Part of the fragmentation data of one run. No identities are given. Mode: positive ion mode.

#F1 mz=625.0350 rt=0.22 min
477.990 5
540.006 12
558.016 4
622.029 100
623.031 17

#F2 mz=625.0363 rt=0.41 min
477.990 5
540.006 12
558.017 4
622.029 100
623.032 19

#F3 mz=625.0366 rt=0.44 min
477.990 5
540.007 12
558.018 4
622.029 100
623.032 17

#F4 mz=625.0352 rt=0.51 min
477.990 4
540.006 12
558.017 4
622.029 100
623.032 18

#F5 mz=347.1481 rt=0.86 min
84.045 3
97.029 5
102.055 5
127.087 4
136.062 100
137.046 33
152.058 4
195.072 3
200.114 6
303.119 10
347.145 13

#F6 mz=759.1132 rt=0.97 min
121.065 36
122.068 4
138.091 13
622.029 100
623.031 17

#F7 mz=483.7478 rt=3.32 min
84.080 6
86.096 10
102.057 6
110.070 6
119.049 7
129.068 6
129.104 33
136.076 100
137.079 13
147.044 5
159.092 5
173.091 5
173.130 9
183.145 5
189.124 12
197.131 8
201.088 6
201.125 5
221.098 7
226.124 6
227.102 5
242.150 8
278.117 6
340.159 9
368.230 6
393.142 8
397.185 7
415.192 5

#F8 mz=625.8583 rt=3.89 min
169.134 10
197.129 4
328.224 6
440.297 5
477.993 3
540.005 7
541.008 10
559.019 4
622.028 26
623.032 100
624.033 19

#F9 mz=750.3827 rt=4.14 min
136.078 3
157.097 7
159.092 3
159.114 5
167.082 22
182.081 5
185.093 28
186.128 4
187.108 10
238.155 5
241.135 5
256.165 5
258.160 17
259.160 4
266.150 36
267.154 8
281.151 18
284.160 35
285.164 6
286.157 9
368.180 7
447.226 3
465.234 100
466.238 24
467.240 5
470.238 4
551.295 5
750.378 5

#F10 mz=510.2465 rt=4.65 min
111.046 5
126.023 4
137.060 73
137.133 4
138.064 6
147.116 6
149.098 4
161.096 3
165.091 6
167.107 3
175.113 3
179.107 4
193.122 3
203.180 8
213.166 4
221.191 3
231.175 17
241.160 3
249.187 22
250.188 5
277.180 100
278.184 20
320.225 8
351.217 39
352.221 7
369.227 15
370.233 4

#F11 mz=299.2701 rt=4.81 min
95.085 7
105.070 5
109.101 8
168.177 8
194.194 7
212.201 20
299.269 100

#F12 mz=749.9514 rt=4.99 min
126.021 5
175.149 4
201.165 6
208.063 11
321.262 5
339.270 12
464.284 100
465.288 31
466.287 9

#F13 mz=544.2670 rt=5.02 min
86.100 5
542.251 33
544.268 100

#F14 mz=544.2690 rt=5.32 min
146.116 5
184.074 5
464.280 4
526.257 11
527.257 4
542.241 4
544.268 100

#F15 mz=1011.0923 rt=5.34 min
339.268 4
464.283 100
465.286 28
466.285 10
482.293 16
483.297 6
486.265 16
487.268 5
500.303 6
504.276 19
505.278 6
522.285 78
523.289 20
524.286 8
999.594 3

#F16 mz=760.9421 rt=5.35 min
148.004 10
184.075 5
339.266 5
464.283 100
465.287 28
466.284 12
482.296 9
486.264 47
487.266 15
488.270 5
504.277 32
505.280 8
522.285 38
523.288 13
524.282 4

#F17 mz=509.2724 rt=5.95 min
184.073 2
203.052 2
259.080 1
263.122 1
376.260 11
377.264 2
387.179 2
393.192 1
507.268 1
509.271 100

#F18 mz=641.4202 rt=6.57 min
86.095 5
119.086 5
149.096 9
157.103 6
159.116 6
165.093 8
183.117 6
184.073 100
193.126 4
197.133 7
203.144 6
209.130 6
215.146 14
221.156 16
225.164 8
235.150 5
237.151 5
283.020 27
361.272 7
365.242 4
385.272 6
477.078 5
478.087 7
549.355 17
550.358 8
551.358 4
558.042 4
641.419 20

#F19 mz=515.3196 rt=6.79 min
104.108 1
133.100 1
259.081 1
335.158 1
337.283 1
459.250 1
513.309 1
515.318 100

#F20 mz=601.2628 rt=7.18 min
155.013 1
236.152 3
270.987 6
339.288 1
345.023 2
390.248 4
391.255 1
428.337 1
446.351 2
497.302 1
598.419 1
599.343 1
601.264 100

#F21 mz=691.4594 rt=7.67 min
184.074 13
347.192 3
691.460 100

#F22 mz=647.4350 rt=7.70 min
184.073 4
286.991 4
465.234 5
614.468 4
644.280 5
647.436 100

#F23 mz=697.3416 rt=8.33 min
525.179 4
581.245 11
582.249 4
637.307 6
659.288 100
660.289 24
661.300 3

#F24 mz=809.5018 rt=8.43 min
125.000 1
184.074 7
335.182 4
497.310 5
498.311 1
553.262 6
554.265 3
555.270 1
625.515 1
647.443 1
681.398 1
807.470 1
809.503 100

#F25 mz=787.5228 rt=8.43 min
137.061 17
184.073 32
203.179 4
231.175 7
249.185 16
277.180 100
278.184 19
295.190 5
313.275 53
314.277 10
351.216 27
352.221 6
589.446 61
590.448 30
591.451 4
607.454 5
784.468 4
785.482 5

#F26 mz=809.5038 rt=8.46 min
184.073 35
264.266 2
335.184 7
553.263 10
749.511 2
807.479 2
809.500 100

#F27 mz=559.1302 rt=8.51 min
184.889 9
357.069 7
371.195 5
559.129 100

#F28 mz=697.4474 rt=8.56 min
184.073 4
243.083 3
313.274 2
441.213 13
442.209 5
497.306 8
498.310 3
695.306 10
695.452 3
697.448 100

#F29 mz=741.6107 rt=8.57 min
116.070 10
184.075 19
184.890 4
380.317 47
381.322 16
439.391 7
741.613 100

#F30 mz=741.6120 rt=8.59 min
116.070 9
184.073 25
184.888 4
265.251 5
380.317 54
381.320 9
382.329 4
439.388 11
440.402 5
741.612 100

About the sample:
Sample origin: Kyphosus
MS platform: maXis
Gut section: stomach
Extract: 50% MeOH/H2O
Material: gut digesta
Method: polar C18, ESI positive, DDA, maXis HD
Title: Fishgut Samples from Kona June 2019
Keywords: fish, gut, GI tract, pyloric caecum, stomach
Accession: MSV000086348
